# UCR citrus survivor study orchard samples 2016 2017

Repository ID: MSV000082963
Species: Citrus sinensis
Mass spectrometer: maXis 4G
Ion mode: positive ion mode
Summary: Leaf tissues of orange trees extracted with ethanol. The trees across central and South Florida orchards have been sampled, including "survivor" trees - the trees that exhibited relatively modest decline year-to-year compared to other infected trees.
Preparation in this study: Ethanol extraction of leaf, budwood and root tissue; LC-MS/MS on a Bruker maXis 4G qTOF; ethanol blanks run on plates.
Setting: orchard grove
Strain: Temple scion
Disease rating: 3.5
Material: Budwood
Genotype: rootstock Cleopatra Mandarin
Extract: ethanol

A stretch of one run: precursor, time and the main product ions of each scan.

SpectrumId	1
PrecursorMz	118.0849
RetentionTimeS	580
peak,Mass,I %
1,76.911,5
2,76.931,4
3,115.966,8
4,118.085,100

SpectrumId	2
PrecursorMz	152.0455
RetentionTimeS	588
peak,Mass,I %
1,128.016,11
2,146.030,21
3,152.046,100

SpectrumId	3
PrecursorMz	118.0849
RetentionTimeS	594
peak,Mass,I %
1,78.983,7
2,94.944,7
3,94.977,12
4,96.999,11
5,118.085,100

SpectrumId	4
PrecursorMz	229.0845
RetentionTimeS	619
peak,Mass,I %
1,129.069,6
2,133.102,8
3,138.973,8
4,155.088,5
5,155.975,8
6,163.967,15
7,164.961,6
8,168.085,5
9,171.091,6
10,175.004,13
11,175.043,6
12,176.044,7
13,176.968,8
14,187.034,5
15,189.040,8
16,201.051,7
17,204.990,8
18,213.054,11
19,214.060,5
20,217.070,8
21,226.893,5
22,229.083,100

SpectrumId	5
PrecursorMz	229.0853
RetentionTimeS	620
peak,Mass,I %
1,108.045,7
2,131.050,10
3,142.992,11
4,155.106,9
5,181.895,6
6,183.009,7
7,186.054,6
8,186.946,13
9,186.979,18
10,187.035,9
11,195.905,4
12,204.930,7
13,206.993,7
14,208.041,8
15,212.082,7
16,213.031,7
17,213.053,7
18,214.059,5
19,229.083,100

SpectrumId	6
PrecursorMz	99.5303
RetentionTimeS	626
peak,Mass,I %
1,74.936,36
2,87.928,50
3,88.002,100
4,88.021,75
5,95.026,61
6,96.010,77
7,97.009,70
8,97.026,57

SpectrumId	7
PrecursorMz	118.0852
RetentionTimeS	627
peak,Mass,I %
1,94.943,3
2,118.085,100

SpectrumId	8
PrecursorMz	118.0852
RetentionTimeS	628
peak,Mass,I %
1,76.930,11
2,96.938,6
3,104.935,5
4,112.951,7
5,118.084,100

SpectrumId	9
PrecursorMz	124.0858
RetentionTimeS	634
peak,Mass,I %
1,83.059,1
2,84.959,2
3,108.053,3
4,115.966,7
5,124.085,100

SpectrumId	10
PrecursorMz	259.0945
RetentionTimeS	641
peak,Mass,I %
1,142.016,5
2,157.066,5
3,157.884,5
4,191.998,8
5,192.911,6
6,195.949,5
7,203.112,8
8,205.041,4
9,216.886,7
10,229.049,10
11,230.055,8
12,231.072,7
13,234.934,4
14,239.034,6
15,243.064,16
16,243.107,4
17,244.077,10
18,252.907,5
19,252.952,22
20,252.983,7
21,253.948,6
22,259.093,100

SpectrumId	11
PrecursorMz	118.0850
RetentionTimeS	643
peak,Mass,I %
1,104.937,6
2,118.086,100

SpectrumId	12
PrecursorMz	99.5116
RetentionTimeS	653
peak,Mass,I %
1,86.506,48
2,98.004,34
3,99.509,100

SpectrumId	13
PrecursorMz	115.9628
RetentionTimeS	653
peak,Mass,I %
1,74.937,9
2,115.963,100

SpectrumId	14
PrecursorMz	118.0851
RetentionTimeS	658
peak,Mass,I %
1,94.942,7
2,118.084,100

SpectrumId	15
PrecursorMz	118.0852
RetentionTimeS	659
peak,Mass,I %
1,97.017,3
2,118.085,100

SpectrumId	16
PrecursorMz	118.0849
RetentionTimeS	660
peak,Mass,I %
1,76.932,14
2,94.943,10
3,111.020,5
4,118.085,100

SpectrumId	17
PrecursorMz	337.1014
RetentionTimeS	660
peak,Mass,I %
1,115.964,10
2,132.983,16
3,133.837,19
4,162.130,8
5,180.914,14
6,184.891,10
7,191.031,9
8,205.017,17
9,210.877,8
10,246.899,10
11,248.853,8
12,271.883,16
13,273.889,10
14,278.139,13
15,290.858,8
16,306.962,8
17,308.862,7
18,324.875,5
19,330.977,11
20,331.294,14
21,334.997,12
22,337.100,100

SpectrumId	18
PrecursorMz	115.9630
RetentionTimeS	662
peak,Mass,I %
1,74.936,18
2,115.964,100

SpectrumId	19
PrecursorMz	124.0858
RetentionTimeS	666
peak,Mass,I %
1,123.090,11
2,123.851,1
3,123.960,1
4,124.086,100

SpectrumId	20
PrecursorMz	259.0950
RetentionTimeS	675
peak,Mass,I %
1,90.974,6
2,117.963,7
3,134.945,7
4,153.068,9
5,161.064,7
6,167.066,9
7,191.034,8
8,203.105,12
9,213.055,7
10,214.122,8
11,215.108,10
12,229.051,33
13,235.900,6
14,242.077,14
15,243.040,6
16,243.068,7
17,244.052,8
18,244.079,14
19,252.937,7
20,253.904,17
21,254.879,7
22,259.093,100

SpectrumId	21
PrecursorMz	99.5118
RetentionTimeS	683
peak,Mass,I %
1,92.949,26
2,97.009,100
3,97.525,27
4,99.510,64

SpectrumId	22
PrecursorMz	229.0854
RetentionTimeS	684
peak,Mass,I %
1,77.939,8
2,114.945,16
3,120.975,13
4,141.986,9
5,147.048,12
6,157.062,12
7,158.075,9
8,163.964,16
9,175.039,30
10,181.977,15
11,186.983,8
12,187.041,10
13,187.981,8
14,189.053,9
15,197.010,10
16,197.061,6
17,201.053,9
18,204.874,10
19,207.780,12
20,209.941,9
21,213.054,13
22,229.083,100

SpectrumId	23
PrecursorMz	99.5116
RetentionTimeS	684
peak,Mass,I %
1,74.940,23
2,87.004,28
3,88.003,21
4,97.009,100
5,98.007,21

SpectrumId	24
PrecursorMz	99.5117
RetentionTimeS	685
peak,Mass,I %
1,82.066,18
2,88.006,23
3,93.954,17
4,97.007,100

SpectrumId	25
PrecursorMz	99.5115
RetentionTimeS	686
peak,Mass,I %
1,88.002,97
2,93.944,17
3,97.008,100
4,98.006,43

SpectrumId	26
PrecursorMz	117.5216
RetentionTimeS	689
peak,Mass,I %
1,76.934,100
2,94.941,87
3,107.024,66
4,115.963,50

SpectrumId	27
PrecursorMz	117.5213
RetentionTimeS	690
peak,Mass,I %
1,116.975,100
2,117.074,47
3,117.100,62
4,117.957,76

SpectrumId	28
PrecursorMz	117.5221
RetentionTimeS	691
peak,Mass,I %
1,76.926,76
2,98.956,100

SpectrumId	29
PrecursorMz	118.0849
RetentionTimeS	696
peak,Mass,I %
1,75.943,3
2,76.932,3
3,93.951,3
4,94.943,8
5,104.017,5
6,118.086,100

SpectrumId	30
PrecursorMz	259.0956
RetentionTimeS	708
peak,Mass,I %
1,90.974,7
2,128.060,11
3,150.074,7
4,161.050,8
5,173.095,8
6,183.039,8
7,199.057,7
8,201.056,8
9,202.027,9
10,215.108,7
11,216.081,9
12,216.921,6
13,227.072,7
14,229.061,8
15,234.904,7
16,236.001,6
17,237.892,7
18,248.897,8
19,252.953,10
20,253.900,12
21,256.887,8
22,259.093,100

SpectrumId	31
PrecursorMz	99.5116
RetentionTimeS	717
peak,Mass,I %
1,74.937,50
2,88.004,50
3,97.007,100

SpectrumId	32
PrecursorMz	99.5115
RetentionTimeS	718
peak,Mass,I %
1,78.078,9
2,88.002,10
3,89.002,19
4,97.010,100
5,97.046,31

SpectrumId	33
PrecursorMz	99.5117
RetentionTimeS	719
peak,Mass,I %
1,74.937,15
2,87.997,14
3,97.009,100
4,97.074,26

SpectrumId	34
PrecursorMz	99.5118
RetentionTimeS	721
peak,Mass,I %
1,88.005,36
2,90.505,8
3,95.804,6
4,97.007,64
5,99.512,100

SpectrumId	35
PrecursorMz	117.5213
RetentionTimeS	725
peak,Mass,I %
1,116.069,19
2,116.973,63
3,117.072,76
4,117.101,12
5,117.958,100

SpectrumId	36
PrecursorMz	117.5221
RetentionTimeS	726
peak,Mass,I %
1,76.929,55
2,94.942,100

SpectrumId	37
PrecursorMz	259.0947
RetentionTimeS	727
peak,Mass,I %
1,90.978,8
2,161.061,9
3,172.072,10
4,173.061,12
5,173.870,10
6,184.885,8
7,202.019,10
8,205.050,12
9,212.207,7
10,212.873,8
11,216.087,11
12,217.051,7
13,217.878,8
14,227.976,10
15,229.054,16
16,235.884,15
17,243.061,15
18,244.074,13
19,250.917,10
20,253.880,8
21,253.909,11
22,259.093,100

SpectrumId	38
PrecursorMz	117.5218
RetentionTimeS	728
peak,Mass,I %
1,76.932,100
2,88.918,25

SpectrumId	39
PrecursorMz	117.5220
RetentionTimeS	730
peak,Mass,I %
1,116.971,72
2,117.052,24
3,117.076,34
4,117.957,100
5,117.976,54

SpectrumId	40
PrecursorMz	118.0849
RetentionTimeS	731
peak,Mass,I %
1,76.933,5
2,94.943,8
3,118.086,100

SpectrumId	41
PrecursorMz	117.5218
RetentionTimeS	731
peak,Mass,I %
1,76.929,47
2,94.942,100
3,99.007,50

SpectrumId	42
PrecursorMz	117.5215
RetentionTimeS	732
peak,Mass,I %
1,74.928,100
2,94.945,52
3,103.950,48

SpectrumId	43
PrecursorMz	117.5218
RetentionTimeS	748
peak,Mass,I %
1,103.064,100

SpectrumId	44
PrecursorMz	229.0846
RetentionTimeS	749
peak,Mass,I %
1,121.971,10
2,132.050,6
3,142.978,5
4,145.061,4
5,156.981,9
6,159.039,7
7,163.963,5
8,175.042,5
9,181.974,11
10,182.891,9
11,184.887,16
12,185.061,14
13,187.072,6
14,201.055,9
15,204.989,7
16,211.122,7
17,212.934,4
18,213.054,13
19,214.060,12
20,216.046,5
21,229.083,100

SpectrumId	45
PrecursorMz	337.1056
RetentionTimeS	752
peak,Mass,I %
1,135.971,8
2,180.920,17
3,189.019,8
4,242.141,9
5,263.232,8
6,269.860,11
7,272.871,12
8,275.915,11
9,290.857,7
10,294.267,17
11,306.867,9
12,308.878,17
13,311.873,8
14,316.895,14
15,326.911,5
16,335.106,7
17,337.105,100

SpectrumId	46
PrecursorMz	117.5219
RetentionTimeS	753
peak,Mass,I %
1,104.940,100
2,115.961,77

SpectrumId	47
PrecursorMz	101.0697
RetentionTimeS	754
peak,Mass,I %
1,82.066,4
2,91.005,3
3,98.006,11
4,101.070,100

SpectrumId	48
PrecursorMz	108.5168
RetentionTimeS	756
peak,Mass,I %
1,86.504,59
2,97.007,59
3,99.508,57
4,106.017,54
5,108.515,100

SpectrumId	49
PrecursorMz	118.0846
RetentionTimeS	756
peak,Mass,I %
1,76.934,4
2,92.948,3
3,94.939,11
4,118.085,100

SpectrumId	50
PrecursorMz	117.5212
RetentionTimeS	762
peak,Mass,I %
1,76.932,100

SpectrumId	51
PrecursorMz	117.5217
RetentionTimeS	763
peak,Mass,I %
1,75.044,56
2,94.945,100

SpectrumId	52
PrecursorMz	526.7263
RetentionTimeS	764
peak,Mass,I %
1,80.945,16
2,107.967,12
3,147.049,11
4,190.899,100
5,192.887,10
6,192.916,16
7,208.909,19
8,303.851,9
9,324.811,12
10,357.142,11
11,359.065,13
12,385.743,11
13,389.154,15
14,430.843,12
15,432.117,12
16,456.828,10
17,478.750,13
18,481.702,11
19,524.115,12
20,524.338,17
21,524.740,10
22,525.174,16

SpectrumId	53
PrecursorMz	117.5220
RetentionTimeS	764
peak,Mass,I %
1,76.929,54
2,94.942,100

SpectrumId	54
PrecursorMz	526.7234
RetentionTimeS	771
peak,Mass,I %
1,162.867,11
2,188.904,12
3,190.898,100
4,191.101,9
5,208.913,8
6,264.127,8
7,271.335,10
8,290.844,9
9,304.852,10
10,308.885,7
11,325.805,10
12,344.777,8
13,349.206,7
14,357.189,8
15,360.783,8
16,360.855,7
17,369.799,7
18,404.987,8
19,464.674,8
20,478.713,7
21,482.680,7
22,523.617,7

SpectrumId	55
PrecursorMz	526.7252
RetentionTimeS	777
peak,Mass,I %
1,83.022,11
2,134.968,12
3,188.086,15
4,188.909,19
5,190.901,100
6,191.903,19
7,192.915,13
8,193.087,11
9,208.887,13
10,208.911,18
11,219.047,14
12,301.870,12
13,309.979,11
14,310.830,11
15,324.296,11
16,341.768,15
17,357.151,15
18,462.698,13
19,473.053,12
20,497.841,12
21,507.453,13
22,524.467,13

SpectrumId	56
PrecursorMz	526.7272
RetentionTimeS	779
peak,Mass,I %
1,80.944,10
2,90.969,10
3,158.964,8
4,162.901,11
5,167.095,11
6,190.901,100
7,191.112,8
8,191.891,10
9,192.902,8
10,242.016,9
11,272.825,8
12,284.812,13
13,298.808,11
14,327.015,9
15,361.970,10
16,379.839,11
17,443.784,8
18,454.732,8
19,467.328,9
20,487.969,11
21,496.535,12
22,523.604,23

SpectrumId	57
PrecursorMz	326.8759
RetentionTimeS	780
peak,Mass,I %
1,90.975,47
2,153.000,14
3,158.965,20
4,187.004,13
5,189.056,15
6,210.887,23
7,212.879,18
8,220.874,15
9,228.893,16
10,233.900,31
11,233.929,14
12,238.870,14
13,243.879,31
14,253.921,19
15,261.893,100
16,263.885,42
17,269.119,14
18,271.100,18
19,272.042,17
20,279.904,64
21,280.906,33
22,284.906,37

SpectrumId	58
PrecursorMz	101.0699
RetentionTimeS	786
peak,Mass,I %
1,98.007,6
2,101.070,100

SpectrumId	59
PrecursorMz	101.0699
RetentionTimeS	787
peak,Mass,I %
1,89.004,3
2,90.997,2
3,98.009,2
4,98.034,3
5,101.069,100

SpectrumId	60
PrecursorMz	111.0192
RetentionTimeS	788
peak,Mass,I %
1,78.998,4
2,86.998,5
3,88.003,38
4,93.046,6
5,97.009,100
6,98.006,32
7,99.019,5
8,101.012,5
9,106.014,46
10,109.017,24
11,111.018,11

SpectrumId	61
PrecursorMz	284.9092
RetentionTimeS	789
peak,Mass,I %
1,115.966,18
2,116.972,22
3,117.962,14
4,118.964,10
5,135.963,10
6,185.111,18
7,210.883,14
8,218.088,12
9,227.158,10
10,228.898,11
11,230.887,40
12,233.904,22
13,238.883,10
14,247.239,10
15,251.904,23
16,256.889,32
17,261.893,73
18,262.899,30
19,263.887,20
20,279.905,100
21,282.926,10
22,283.170,21

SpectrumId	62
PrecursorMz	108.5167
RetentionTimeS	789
peak,Mass,I %
1,97.011,100
2,99.497,54
3,100.506,46
4,108.514,80

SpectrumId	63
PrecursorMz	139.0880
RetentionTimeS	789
peak,Mass,I %
1,80.946,79
2,88.002,85
3,96.064,35
4,113.072,100
5,116.970,88
6,119.952,41
7,121.064,68
8,123.090,76
9,134.971,59
